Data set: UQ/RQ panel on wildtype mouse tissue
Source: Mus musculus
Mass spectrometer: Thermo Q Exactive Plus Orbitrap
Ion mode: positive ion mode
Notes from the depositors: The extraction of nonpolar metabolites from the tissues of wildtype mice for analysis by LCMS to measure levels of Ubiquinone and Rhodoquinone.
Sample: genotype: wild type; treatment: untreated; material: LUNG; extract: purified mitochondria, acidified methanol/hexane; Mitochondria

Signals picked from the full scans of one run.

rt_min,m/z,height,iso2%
5.11,801.696,2.0e4,-
5.11,788.605,1.9e4,-
5.11,879.599,1.5e4,-
5.12,774.448,3.4e4,-
5.12,837.736,3.4e4,-
5.12,819.718,3.1e4,-
5.12,782.696,2.8e4,-
5.12,790.713,2.4e4,-
5.12,824.717,1.8e4,-
5.12,725.531,1.6e4,-
5.12,647.441,1.5e4,-
5.12,721.487,1.4e4,-
5.13,857.665,3.2e4,-
5.13,720.542,2.3e4,-
5.13,759.594,2.0e4,-
5.13,961.744,1.6e4,-
5.13,779.701,1.5e4,-
5.13,724.516,1.4e4,-
5.14,755.549,3.9e4,-
5.14,810.722,3.5e4,-
5.14,732.542,3.1e4,-
5.14,752.702,2.6e4,-
5.14,777.588,1.9e4,-
5.14,629.497,1.7e4,-
5.14,706.513,1.6e4,-
5.15,730.561,5.3e4,-
5.15,941.735,4.7e4,-
5.15,815.674,4.2e4,-
5.15,635.455,2.8e4,-
5.15,737.664,2.7e4,-
5.15,926.770,2.5e4,-
5.15,913.218,1.9e4,-
5.15,955.761,1.8e4,-
5.16,915.702,5.3e4,-
5.16,785.632,5.1e4,-
5.16,780.680,4.8e4,-
5.16,837.635,4.3e4,-
5.16,688.654,3.7e4,-
5.16,966.759,2.9e4,-
5.16,755.687,2.8e4,-
5.16,833.723,2.8e4,-
5.16,635.562,2.3e4,-
5.16,776.580,1.8e4,-
5.16,689.536,1.6e4,-
5.17,885.732,5.1e4,-
5.17,812.666,5.1e4,-
5.17,669.540,4.1e4,-
5.17,890.763,3.5e4,-
5.17,722.665,3.3e4,-
5.17,689.645,3.0e4,-
5.17,787.650,2.7e4,-
5.17,798.684,2.1e4,-
5.17,776.460,1.6e4,-
5.18,879.759,4.1e4,-
5.18,641.590,3.5e4,-
5.18,850.771,2.3e4,-
5.18,767.525,2.0e4,-
5.18,942.239,1.8e4,-
5.18,765.715,1.7e4,-
5.18,747.513,1.5e4,-
5.19,802.709,1.9e4,-
5.19,648.456,1.4e4,-
5.20,704.526,4.4e4,-
5.20,734.693,2.3e4,-
5.20,732.555,2.3e4,-
5.20,643.606,2.1e4,-
5.20,776.710,2.0e4,-
5.20,689.523,1.9e4,-
5.20,694.659,1.8e4,-
5.20,673.647,1.8e4,-
5.20,835.575,1.5e4,-
5.20,629.594,1.5e4,-
5.20,765.701,1.4e4,-
5.21,808.708,6.0e4,-
5.21,883.683,5.2e4,-
5.21,813.666,5.0e4,-
5.21,890.787,4.1e4,-
5.21,706.676,4.1e4,-
5.21,871.732,4.0e4,-
5.21,992.765,3.9e4,-
5.21,828.726,3.6e4,-
5.21,809.726,3.3e4,-
5.21,848.776,3.0e4,-
5.21,830.692,2.5e4,-
5.21,876.797,2.4e4,-
5.21,685.618,2.3e4,-
5.21,798.709,2.1e4,-
5.21,788.598,2.1e4,-
5.21,605.409,2.1e4,-
5.21,792.749,2.1e4,-
5.21,699.617,2.0e4,-
5.21,693.463,1.9e4,-
5.21,687.426,1.9e4,-
5.21,959.730,1.8e4,-
5.21,767.534,1.8e4,-
5.21,743.660,1.7e4,-
5.21,601.474,1.5e4,-
5.21,908.239,1.4e4,-
5.21,812.512,1.4e4,-
5.22,863.773,5.5e4,-
5.22,820.723,3.4e4,-
5.22,830.679,2.4e4,-
5.22,691.656,2.0e4,-
5.22,602.589,1.5e4,-
5.22,654.623,1.4e4,-
5.23,840.688,5.0e4,-
5.23,939.770,4.0e4,-
5.23,933.671,2.8e4,-
5.23,684.638,2.6e4,-
5.23,971.261,1.7e4,-
5.23,718.668,1.6e4,-
5.23,999.787,1.4e4,-
5.24,726.458,3.5e4,-
5.24,663.643,3.3e4,-
5.24,801.684,2.6e4,-
5.24,783.700,2.5e4,-
5.25,662.648,5.8e4,-
5.25,907.770,4.4e4,-
5.25,800.655,4.2e4,-
5.25,898.764,3.6e4,-
5.25,666.465,3.3e4,-
5.25,924.772,3.2e4,-
5.25,822.743,3.1e4,-
5.25,852.724,2.8e4,-
5.25,796.528,2.6e4,-
5.25,782.702,2.5e4,-
5.25,983.272,2.5e4,-
5.25,731.498,2.4e4,-
5.25,792.578,2.4e4,-
5.25,954.772,2.3e4,-
5.25,851.750,2.2e4,-
5.25,957.743,2.0e4,-
5.25,648.470,1.4e4,-
5.25,699.407,1.4e4,-
5.26,932.801,5.4e4,-
5.26,773.626,4.8e4,-
5.26,621.444,4.5e4,-
5.26,908.806,3.3e4,-
5.26,934.831,2.5e4,-
5.26,789.613,2.4e4,-
5.26,793.593,2.1e4,-
5.26,727.596,1.7e4,-
5.26,733.542,1.6e4,-
5.26,718.677,1.5e4,-
5.26,963.699,1.4e4,-
5.27,768.676,4.8e4,-
5.27,970.759,4.4e4,54
5.27,876.777,3.7e4,-
5.27,713.647,3.4e4,-
5.27,936.735,2.8e4,-
5.27,708.667,2.5e4,-
5.27,784.694,2.4e4,-
5.27,762.696,1.9e4,-
5.27,669.637,1.8e4,-
5.27,729.632,1.8e4,-
5.27,790.587,1.8e4,-
5.27,804.721,1.8e4,-
5.27,790.731,1.4e4,-
5.28,918.728,5.6e4,-
5.28,880.768,5.4e4,-
5.28,812.698,4.1e4,-
5.28,927.710,3.3e4,-
5.28,716.548,2.9e4,-
5.28,645.499,2.4e4,-
5.28,774.614,2.4e4,-
5.28,964.713,2.1e4,-
5.28,680.669,1.9e4,-
5.28,606.613,1.7e4,-
5.28,786.698,1.6e4,-
5.29,949.707,3.4e4,-
5.29,696.658,3.4e4,-
5.29,872.746,3.3e4,-
5.29,611.615,2.9e4,-
5.29,731.490,2.3e4,-
5.29,605.604,2.0e4,-
5.29,683.548,2.0e4,-
5.29,833.597,1.6e4,-
5.29,656.518,1.4e4,-
5.30,658.613,4.9e4,-
5.30,659.615,3.6e4,-
5.30,970.771,3.4e4,-
5.30,949.699,2.9e4,-
5.30,702.660,2.3e4,-
5.30,811.717,2.0e4,-
5.30,703.666,1.9e4,-
5.30,684.545,1.6e4,-
5.30,676.654,1.5e4,-
5.31,678.677,5.9e4,-
5.31,632.630,4.4e4,-
5.31,898.755,4.0e4,-
5.31,656.617,3.9e4,-
5.31,600.581,3.6e4,-
5.31,883.703,3.3e4,-
5.31,837.746,2.2e4,-
5.31,848.278,2.1e4,89
5.31,740.668,1.8e4,-
5.31,671.588,1.5e4,-
5.31,694.670,1.5e4,-
5.32,900.779,2.6e4,-
5.32,845.709,2.4e4,-
5.32,783.712,2.3e4,-
5.32,939.285,2.1e4,-
5.32,797.704,2.1e4,-
5.32,746.556,1.7e4,-
5.32,724.673,1.4e4,-
5.33,778.748,2.7e4,-
5.33,751.526,2.7e4,-
5.33,632.553,2.6e4,-
5.33,941.752,2.4e4,-
5.33,938.286,2.0e4,-
5.33,735.700,2.0e4,-
5.33,695.551,1.8e4,-
5.33,705.668,1.6e4,-
5.33,617.471,1.5e4,-
5.33,661.495,1.5e4,-
5.34,859.689,3.7e4,-
5.34,848.764,3.5e4,-
5.34,798.690,2.2e4,-
5.34,767.630,2.2e4,-
5.34,819.617,2.0e4,-
5.34,796.713,1.9e4,-
5.34,790.715,1.8e4,-
5.34,824.741,1.8e4,-
5.36,814.687,5.7e4,31
5.36,839.748,4.9e4,-
5.36,762.671,4.5e4,-
5.36,938.769,4.2e4,-
5.36,666.679,3.9e4,-
5.36,720.692,3.7e4,-
5.36,936.752,3.4e4,-
5.36,873.762,2.5e4,-
5.36,706.690,2.0e4,-
5.36,765.689,1.4e4,-
5.37,969.770,3.8e4,-
5.37,874.776,3.4e4,-
5.37,882.778,3.3e4,-
5.37,602.523,1.7e4,-
5.37,789.684,1.5e4,-
5.38,741.592,5.1e4,-
5.38,748.708,3.5e4,-
5.38,812.747,3.1e4,-
5.38,723.495,2.5e4,-
5.38,875.765,2.1e4,-
5.39,614.486,3.7e4,-
5.39,817.698,2.8e4,-
5.39,757.562,2.5e4,-
5.39,832.719,2.4e4,-
5.39,755.669,2.3e4,-
5.39,792.749,2.1e4,-
5.39,758.570,2.1e4,-
5.39,820.757,2.1e4,-
5.39,974.744,1.6e4,-
5.39,659.511,1.5e4,-
5.40,839.650,5.1e4,-
5.40,845.696,3.3e4,-
5.40,799.696,3.0e4,-
5.40,680.654,3.0e4,-
5.40,649.433,2.7e4,-
5.40,953.707,2.4e4,-
5.40,649.631,1.9e4,-
5.40,761.580,1.6e4,-
5.40,600.610,1.5e4,-
5.40,754.665,1.5e4,-
5.40,902.696,1.5e4,-
5.40,804.732,1.5e4,-
5.40,641.479,1.4e4,-
5.41,752.512,5.7e4,-
5.41,771.658,5.5e4,-
5.41,821.730,5.0e4,-
5.41,635.651,4.9e4,-
5.41,732.545,4.4e4,-
5.41,861.761,4.3e4,-
5.41,679.466,4.1e4,-
5.41,738.664,3.7e4,-
5.41,806.690,3.1e4,-
5.41,739.671,3.0e4,-
5.41,980.737,2.9e4,-
5.41,830.748,2.9e4,-
5.41,764.696,2.8e4,-
5.41,933.682,2.8e4,-
5.41,948.717,2.8e4,-
5.41,695.441,2.7e4,-
5.41,753.505,2.6e4,-
5.41,743.626,2.4e4,-
5.41,687.405,2.4e4,-
5.41,825.697,2.3e4,-
5.41,766.699,2.1e4,-
5.41,876.810,2.0e4,-
5.41,951.682,1.5e4,-
5.41,698.642,1.4e4,-
5.42,822.733,5.8e4,-
5.42,834.721,5.5e4,-
5.42,907.660,4.5e4,-
5.42,731.576,3.9e4,-
5.42,716.562,3.8e4,-
5.42,872.711,3.5e4,-
5.42,963.683,3.1e4,-
5.42,835.741,2.9e4,-
5.42,642.502,2.8e4,-
5.42,857.734,2.5e4,-
5.42,623.383,2.4e4,-
5.42,984.272,2.4e4,-
5.42,792.583,2.2e4,-
5.42,620.631,2.0e4,-
5.42,728.595,1.9e4,-
5.42,706.510,1.5e4,-
5.42,752.700,1.5e4,-
5.42,734.561,1.5e4,-
5.43,940.808,4.6e4,-
5.43,845.682,3.3e4,-
5.43,726.465,3.3e4,-
5.43,780.684,2.9e4,-
5.43,685.610,2.7e4,-
5.43,879.765,2.3e4,-
5.43,846.644,2.0e4,-
5.43,989.705,1.7e4,-
5.44,658.645,4.9e4,-
5.44,705.517,1.9e4,-
5.45,697.561,3.4e4,-
5.45,635.462,2.8e4,-
5.45,706.519,1.9e4,-
5.45,780.701,1.9e4,-
5.45,818.723,1.8e4,-
5.45,824.732,1.5e4,-
5.46,668.618,2.6e4,-
5.46,615.495,2.5e4,-
5.46,801.491,2.4e4,-
5.46,661.497,2.3e4,-
5.46,734.710,2.1e4,-
5.46,802.495,2.0e4,-
5.46,643.515,1.6e4,-
5.46,661.643,1.6e4,-
5.46,764.554,1.6e4,-
5.47,935.700,4.5e4,-
5.47,994.792,3.8e4,58
5.47,796.529,3.4e4,-
5.47,746.548,3.1e4,-
5.47,850.765,2.3e4,-
5.47,669.621,1.9e4,72
5.47,667.682,1.8e4,-
5.47,769.670,1.5e4,-
5.47,619.425,1.4e4,-
5.48,989.694,4.9e4,50
5.48,881.781,4.4e4,-
5.48,975.734,3.4e4,-
5.48,694.674,3.2e4,-
5.48,927.783,2.1e4,-
5.48,733.553,1.8e4,-
5.48,879.606,1.6e4,-
5.48,754.545,1.6e4,-
5.49,743.536,4.9e4,56
5.49,829.734,4.7e4,-
5.49,983.278,4.3e4,-
5.49,828.710,3.4e4,-
5.49,811.725,2.7e4,-
5.49,688.623,2.2e4,-
5.49,776.575,2.2e4,-
5.49,784.575,2.0e4,-
5.49,650.868,1.7e4,-
5.49,790.578,1.7e4,-
5.49,677.472,1.5e4,-
5.49,617.490,1.5e4,-
5.49,956.786,1.4e4,-
5.50,912.747,4.8e4,-
5.50,854.734,3.9e4,-
5.50,748.547,3.3e4,-
5.50,859.680,3.3e4,-
5.50,742.542,3.1e4,-
5.50,810.724,2.8e4,-
5.50,936.701,2.8e4,-
5.50,977.709,2.5e4,-
5.50,827.716,2.3e4,-
5.50,738.544,2.2e4,-
5.50,791.546,2.0e4,-
5.50,835.753,1.5e4,-
5.50,725.673,1.5e4,-
5.51,732.563,2.7e4,-
5.51,822.749,2.6e4,-
5.51,607.386,2.0e4,-
5.51,797.542,1.7e4,-
5.51,766.711,1.6e4,-
5.51,958.808,1.4e4,-
5.51,785.696,1.4e4,-
5.52,851.753,1.5e4,-
5.52,775.728,1.4e4,-
5.53,904.780,5.7e4,54
5.53,910.704,5.5e4,-
5.53,600.471,4.6e4,-
5.53,857.675,4.4e4,-
5.53,908.812,3.6e4,-
5.53,934.828,3.1e4,-
5.53,764.706,2.7e4,-
5.53,811.733,2.3e4,-
5.53,981.660,2.1e4,-
5.53,775.577,1.9e4,-
5.53,826.716,1.8e4,-
5.53,656.514,1.8e4,-
5.53,746.686,1.7e4,-
5.53,715.593,1.6e4,-
5.53,861.491,1.5e4,-
